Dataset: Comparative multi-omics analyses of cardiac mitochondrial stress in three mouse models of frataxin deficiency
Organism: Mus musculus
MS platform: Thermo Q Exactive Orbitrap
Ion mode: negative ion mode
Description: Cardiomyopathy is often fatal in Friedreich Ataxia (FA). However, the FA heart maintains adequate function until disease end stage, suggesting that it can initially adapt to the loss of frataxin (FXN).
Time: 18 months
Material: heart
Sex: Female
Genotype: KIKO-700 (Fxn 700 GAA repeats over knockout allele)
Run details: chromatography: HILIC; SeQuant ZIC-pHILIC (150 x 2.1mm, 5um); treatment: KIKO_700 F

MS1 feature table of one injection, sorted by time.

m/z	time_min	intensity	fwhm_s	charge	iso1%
433.113	10.66	3.5e4	11	-	-
156.991	10.66	3.3e4	7	-	-
425.568	10.66	3.3e4	12	-	-
202.026	10.66	3.0e4	10	-	-
432.129	10.68	6.4e4	8	-	-
128.030	10.68	6.1e4	10	-	-
771.061	10.68	4.4e4	7	-	-
180.066	10.68	3.9e4	28	-	-
154.025	10.68	3.2e4	5	-	-
136.999	10.70	1.1e5	118	-	-
152.018	10.70	8.4e4	116	-	-
646.048	10.70	4.3e4	6	-	-
116.929	10.70	3.0e4	9	-	-
396.018	10.70	2.8e4	13	-	-
254.034	10.70	2.1e4	7	-	-
343.124	10.72	1.2e5	16	-	-
138.031	10.72	4.7e4	23	-	-
150.001	10.72	3.4e4	40	-	-
174.992	10.72	3.1e4	7	-	-
151.998	10.72	2.8e4	11	-	-
117.075	10.72	2.5e4	8	-	-
181.025	10.72	2.4e4	8	-	-
121.999	10.74	1.1e5	210	-	-
912.129	10.74	9.5e4	7	1	36
210.983	10.74	5.1e4	20	-	-
112.048	10.74	4.4e4	7	-	-
141.019	10.74	4.1e4	23	-	-
161.024	10.74	3.1e4	26	-	-
254.015	10.74	2.9e4	7	-	-
150.042	10.74	2.6e4	22	-	-
194.046	10.74	2.6e4	10	-	-
94.981	10.74	2.5e4	11	-	-
169.087	10.74	2.2e4	18	-	-
121.039	10.74	2.0e4	11	-	-
208.986	10.76	1.2e5	21	-	-
135.895	10.76	1.1e5	24	-	-
122.976	10.76	1.1e5	20	-	-
142.998	10.76	9.4e4	21	-	-
183.035	10.76	9.1e4	15	-	-
127.999	10.76	8.0e4	11	-	-
406.120	10.76	6.5e4	10	-	-
294.993	10.76	4.6e4	18	-	-
139.003	10.76	4.1e4	111	-	-
934.111	10.76	3.8e4	5	-	-
203.021	10.76	3.5e4	7	-	-
201.077	10.76	2.8e4	9	-	-
128.073	10.76	2.5e4	10	-	-
114.002	10.76	2.0e4	9	-	-
242.034	10.78	1.4e5	9	-	-
72.993	10.78	1.2e5	30	-	-
110.976	10.78	1.1e5	9	-	-
307.115	10.78	1.0e5	16	-	-
466.123	10.78	8.8e4	16	-	-
183.963	10.78	6.9e4	16	-	-
140.986	10.78	5.6e4	15	-	-
128.031	10.78	5.6e4	24	-	-
80.965	10.78	4.8e4	9	-	-
151.026	10.78	4.8e4	33	-	-
128.039	10.78	4.4e4	21	-	-
216.994	10.78	4.3e4	18	-	-
127.034	10.78	4.2e4	29	-	-
291.044	10.78	3.9e4	12	-	-
305.064	10.78	3.7e4	21	-	-
179.020	10.78	3.7e4	20	-	-
172.001	10.78	3.4e4	10	-	-
291.027	10.78	3.0e4	11	-	-
343.091	10.78	2.5e4	11	-	-
184.986	10.78	2.3e4	11	-	-
187.072	10.78	2.3e4	11	-	-
165.067	10.78	2.3e4	13	-	-
192.030	10.78	2.3e4	15	-	-
294.083	10.80	1.5e5	10	-	-
95.025	10.80	1.1e5	16	-	-
297.972	10.80	6.8e4	12	-	-
245.114	10.80	5.1e4	10	-	-
228.009	10.80	3.9e4	18	-	-
124.051	10.80	3.3e4	119	-	-
148.041	10.80	2.3e4	11	-	-
177.032	10.80	2.2e4	50	-	-
169.050	10.80	2.1e4	17	-	-
311.038	10.82	1.2e5	12	-	-
331.072	10.82	1.1e5	15	-	-
809.097	10.82	9.4e4	9	-	-
258.065	10.82	9.0e4	10	-	-
73.570	10.82	7.8e4	12	-	-
169.020	10.82	7.3e4	11	-	-
132.043	10.82	6.8e4	11	-	-
425.049	10.82	6.3e4	9	-	-
347.075	10.82	5.0e4	9	-	-
185.012	10.82	3.9e4	15	-	-
336.016	10.82	3.6e4	5	-	-
160.025	10.82	3.4e4	28	-	-
73.569	10.82	3.0e4	11	-	-
243.098	10.82	2.9e4	16	-	-
174.947	10.82	2.8e4	10	-	-
141.056	10.82	2.4e4	17	-	-
217.083	10.82	2.4e4	12	-	-
245.043	10.82	2.3e4	7	-	-
226.012	10.84	1.1e5	20	-	-
662.602	10.84	1.1e5	9	-	-
